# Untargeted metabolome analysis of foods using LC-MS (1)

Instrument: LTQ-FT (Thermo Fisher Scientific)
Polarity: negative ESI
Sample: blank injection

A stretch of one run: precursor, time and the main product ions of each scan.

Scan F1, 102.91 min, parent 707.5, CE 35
{"Mz": [298.3,299.3,309.6,380.8,443.3,451.5,507.3,559.9,561.5,605.5,611.2,629.5,639.3,644.9,647.4,649.2,649.9,653.2,661.5,662.6,663.3,669.3,671.4,673.6,675.5,688.7,689.7,701.5], "abundance": [7,91,18,9,8,5,5,16,6,11,9,5,10,48,10,12,7,86,14,19,9,11,21,7,14,100,71,14]}

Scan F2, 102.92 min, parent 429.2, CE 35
{"Mz": [135.1,158.9,176.9,179.1,263.2,281.5,311.2,313.6,323.1,325.3,327.4,339.3,341.4,343.3,345.3,357.3,359.3,371.3,373.3,383.6,385.3,387.4,409.2,410.7,411.4,413.3,414.3,416.3], "abundance": [9,12,7,25,8,8,7,6,11,11,10,92,100,22,15,32,11,8,6,8,20,8,7,39,77,15,8,8]}

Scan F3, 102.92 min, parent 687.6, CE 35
{"Mz": [269.4,325.3,339.5,357.3,389.6,395.5,420.5,450.6,481.2,539.3,571.6,585.8,599.9,607.4,626.3,631.4,633.1,641.8,643.4,649.4,651.2,669.2,670.0,687.3], "abundance": [1,2,3,1,2,1,1,1,1,1,1,1,1,1,2,1,3,100,4,1,4,12,1,4]}

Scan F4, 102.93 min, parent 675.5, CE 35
{"Mz": [241.2,303.3,365.2,407.5,408.4,423.3,436.1,466.3,515.4,530.3,537.2,580.8,593.2,595.3,607.7,613.0,615.9,617.0,617.9,623.5,631.4,632.9,633.7,639.8,641.9,647.2,658.5,659.7], "abundance": [3,3,4,6,3,8,3,3,13,5,5,10,28,6,3,41,100,11,4,17,5,4,20,18,16,4,5,92]}

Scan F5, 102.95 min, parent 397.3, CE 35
{"Mz": [117.0,143.1,179.0,187.1,241.4,249.3,270.9,284.9,301.1,309.2,311.5,312.2,325.4,327.3,328.6,335.7,337.1,339.3,343.4,351.4,353.3,354.2,355.0,359.5,361.4,367.6,379.2], "abundance": [1,1,1,1,1,2,2,2,3,1,1,6,100,4,1,2,3,10,81,9,14,1,2,1,3,2,16]}

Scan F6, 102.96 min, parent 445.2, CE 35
{"Mz": [143.0,209.1,217.1,235.3,299.3,321.2,335.4,336.3,369.2,371.4,377.4,381.1,383.5,385.3,387.3,388.4,389.4,390.4,392.4,400.2,401.3,402.2,407.3,408.5,409.3,426.7,427.4,428.5], "abundance": [19,23,11,16,16,16,27,12,13,15,13,44,13,24,30,100,48,14,16,34,62,16,46,56,57,31,47,14]}

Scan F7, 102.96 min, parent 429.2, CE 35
{"Mz": [158.8,160.8,162.3,163.1,179.0,243.0,263.4,316.4,321.3,325.3,339.3,340.5,341.4,343.3,355.4,357.3,371.3,372.4,383.0,385.3,387.5,391.2,393.2,394.4,410.6,411.3,412.2,414.4], "abundance": [16,5,10,6,26,13,21,9,8,10,75,9,100,15,13,7,15,12,22,21,5,7,7,5,25,51,5,7]}

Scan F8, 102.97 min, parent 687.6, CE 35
{"Mz": [311.1,313.5,325.3,339.4,340.4,367.2,419.4,465.5,471.5,510.1,596.4,631.6,641.8,649.0,653.7,655.2,669.6,671.2,681.1], "abundance": [3,1,8,4,2,2,1,4,1,3,2,2,100,3,1,1,4,2,1]}

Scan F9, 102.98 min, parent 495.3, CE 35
{"Mz": [243.1,253.4,281.2,299.4,312.0,341.1,347.3,369.7,393.6,415.7,421.7,423.5,425.2,431.0,433.6,435.6,437.2,445.5,448.7,450.5,451.5,457.3,458.9,476.4,477.4,478.4,479.3,480.3], "abundance": [10,5,4,5,3,8,3,5,5,5,5,9,4,100,21,6,3,4,7,6,13,6,18,36,79,37,12,9]}

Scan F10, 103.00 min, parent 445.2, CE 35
{"Mz": [201.2,256.4,273.3,301.2,321.1,333.1,337.3,352.1,353.3,355.6,365.6,372.3,373.2,381.3,383.0,387.4,388.4,389.5,390.4,399.6,400.4,401.5,403.5,407.4,408.7,409.3,426.4,427.5], "abundance": [19,17,20,15,16,16,14,16,88,22,16,20,28,58,14,48,100,32,18,14,26,76,14,28,45,74,39,26]}

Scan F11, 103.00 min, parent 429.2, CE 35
{"Mz": [143.9,151.0,158.8,159.9,160.9,176.0,179.0,183.1,263.3,281.4,321.5,323.5,325.5,327.3,339.4,341.3,343.2,345.2,357.3,367.5,385.4,387.3,393.4,394.5,400.9,410.7,411.4,412.2], "abundance": [6,10,8,6,6,9,20,7,24,12,9,6,10,8,100,85,7,15,28,6,15,14,20,9,6,7,79,20]}

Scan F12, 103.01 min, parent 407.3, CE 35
{"Mz": [389.4,390.3], "abundance": [91,100]}

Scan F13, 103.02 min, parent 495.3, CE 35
{"Mz": [211.1,243.2,257.9,283.2,309.2,323.3,363.3,387.6,417.6,423.6,427.5,431.0,432.5,433.6,435.6,437.6,443.0,449.5,451.3,460.5,467.2,472.6,477.3,478.7,479.3,480.4,493.5,495.2], "abundance": [3,4,4,3,4,5,3,8,3,6,4,46,3,21,6,4,3,10,20,4,7,4,100,19,20,4,3,10]}

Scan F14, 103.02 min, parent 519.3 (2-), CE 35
{"Mz": [222.9,237.1,265.1,266.2,439.6,463.3,465.4,475.4,476.4,477.4,478.7,491.5,499.7,501.4,502.5,503.5,504.4], "abundance": [1,1,15,3,1,7,13,38,12,4,1,3,2,100,38,51,16]}

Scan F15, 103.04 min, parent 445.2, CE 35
{"Mz": [144.0,182.9,275.1,289.1,301.3,327.4,335.4,337.3,347.4,353.2,357.3,381.1,382.4,383.8,387.5,388.6,390.4,391.1,400.6,401.4,407.4,408.3,409.3,411.4,426.2,427.4,429.5,431.0], "abundance": [17,17,17,18,32,32,39,41,17,40,19,54,19,18,23,51,16,17,33,42,62,52,57,17,19,100,42,17]}

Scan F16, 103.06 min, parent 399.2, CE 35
{"Mz": [149.0,157.1,213.0,233.3,266.2,271.3,297.1,309.6,311.4,325.4,327.4,329.5,337.4,339.4,341.2,343.3,344.2,345.4,353.3,354.4,355.3,357.5,361.3,367.0,371.4,381.2,383.1,393.2], "abundance": [5,2,6,4,3,8,3,2,7,100,26,3,9,13,5,74,3,18,28,11,11,7,10,3,2,38,4,5]}

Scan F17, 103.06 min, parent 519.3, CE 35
{"Mz": [223.2,237.1,265.0,266.2,463.6,465.3,475.4,476.5,477.5,501.4,502.4,503.4,504.5], "abundance": [1,1,15,1,3,8,28,9,2,100,33,41,16]}

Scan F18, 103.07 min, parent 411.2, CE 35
{"Mz": [142.7,169.2,207.3,241.5,251.3,256.1,281.5,282.3,283.2,295.4,311.2,325.3,339.3,341.5,349.4,350.3,353.4,357.3,365.5,366.3,367.4,368.3,375.5,383.3,390.5,392.4,393.4,395.4], "abundance": [2,2,2,2,3,3,9,2,2,3,4,3,66,2,12,3,3,31,4,3,12,2,4,5,13,100,61,5]}

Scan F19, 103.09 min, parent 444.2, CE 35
{"Mz": [135.1,180.9,183.0,257.2,263.5,275.5,277.4,278.5,321.3,336.3,338.3,345.6,352.5,353.4,356.5,379.4,381.3,387.4,388.3,389.2,390.5,407.2,408.5,410.1,425.4,426.3,429.6,439.1], "abundance": [4,5,4,4,6,4,15,6,6,4,8,5,5,26,5,6,8,100,29,39,7,68,22,5,36,11,4,6]}

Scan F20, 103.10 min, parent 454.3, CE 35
{"Mz": [407.4,408.4,435.1,436.1], "abundance": [100,95,7,5]}

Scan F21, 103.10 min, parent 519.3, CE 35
{"Mz": [223.1,263.1,265.0,266.3,293.2,373.2,463.4,465.4,475.3,476.4,477.5,478.4,485.5,491.4,499.4,500.8,501.4,502.5,503.5,504.5], "abundance": [1,2,15,4,1,1,2,8,41,12,3,1,2,1,3,3,100,44,48,19]}

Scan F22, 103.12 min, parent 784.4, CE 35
{"Mz": [219.0,328.4,403.3,439.2,452.7,454.2,460.5,590.8,650.6,662.1,711.6,728.3,729.9,739.6,746.4,748.6,765.5,766.8,768.7], "abundance": [1,2,1,4,1,100,2,1,3,4,1,1,3,1,2,15,4,1,1]}

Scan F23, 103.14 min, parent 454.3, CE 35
{"Mz": [407.4,408.4,435.3,436.2], "abundance": [100,83,6,4]}

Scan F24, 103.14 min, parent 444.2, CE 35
{"Mz": [178.9,181.1,197.1,230.0,253.2,254.1,259.2,295.3,342.5,351.3,353.3,355.5,356.4,386.2,387.4,388.3,389.3,391.4,399.4,400.5,401.9,402.8,407.4,408.4,415.5,425.4,426.1,427.0], "abundance": [29,17,14,11,12,15,11,14,18,12,26,12,12,11,100,52,47,20,12,20,12,14,28,34,13,95,36,23]}

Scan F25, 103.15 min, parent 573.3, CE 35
{"Mz": [405.3,413.4,519.5,529.8,534.8,555.0,555.6,573.5], "abundance": [1,1,100,1,2,2,3,1]}

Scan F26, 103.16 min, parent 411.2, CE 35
{"Mz": [140.9,153.6,209.0,265.4,281.3,305.3,311.4,319.0,323.2,325.4,331.4,337.4,339.4,340.9,347.4,349.5,353.5,355.7,357.3,365.3,367.1,373.3,375.1,383.3,390.3,392.4,393.5,395.2], "abundance": [2,4,3,3,3,2,7,3,5,2,5,6,69,5,2,26,2,3,16,5,20,3,5,2,19,100,88,4]}

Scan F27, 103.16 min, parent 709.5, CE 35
{"Mz": [253.1,299.3,339.7,343.2,387.4,438.2,456.5,457.4,510.5,521.2,537.4,559.4,593.4,605.5,619.2,621.7,637.7,649.8,650.6,653.3,655.4,666.6,671.4,673.6,690.7,691.7,692.7,699.0], "abundance": [3,4,2,2,100,4,2,2,2,3,4,3,2,2,2,3,6,2,3,4,15,2,5,9,9,11,3,4]}

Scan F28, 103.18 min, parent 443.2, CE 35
{"Mz": [168.7,179.0,201.2,225.2,227.3,235.4,259.3,277.2,283.1,293.1,311.2,333.5,335.3,337.3,339.4,346.6,353.3,355.4,384.8,387.4,388.6,389.6,399.5,400.3,407.2,424.5,425.4,426.3], "abundance": [5,6,10,13,5,10,5,11,7,11,8,5,18,10,9,8,79,9,12,79,18,16,24,7,100,42,45,9]}

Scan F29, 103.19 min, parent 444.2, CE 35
{"Mz": [142.8,147.0,207.3,253.1,303.4,323.4,335.6,336.2,337.3,338.3,371.5,382.5,387.4,388.4,389.3,390.3,391.2,398.6,399.3,400.4,401.4,407.3,408.4,414.1,415.5,425.3,426.3,437.1], "abundance": [4,6,5,5,4,5,7,5,5,4,8,5,100,44,21,14,4,7,18,7,6,33,54,6,6,30,39,4]}

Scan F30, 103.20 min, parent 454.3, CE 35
{"Mz": [407.3,408.3,435.2,436.2], "abundance": [100,99,6,5]}
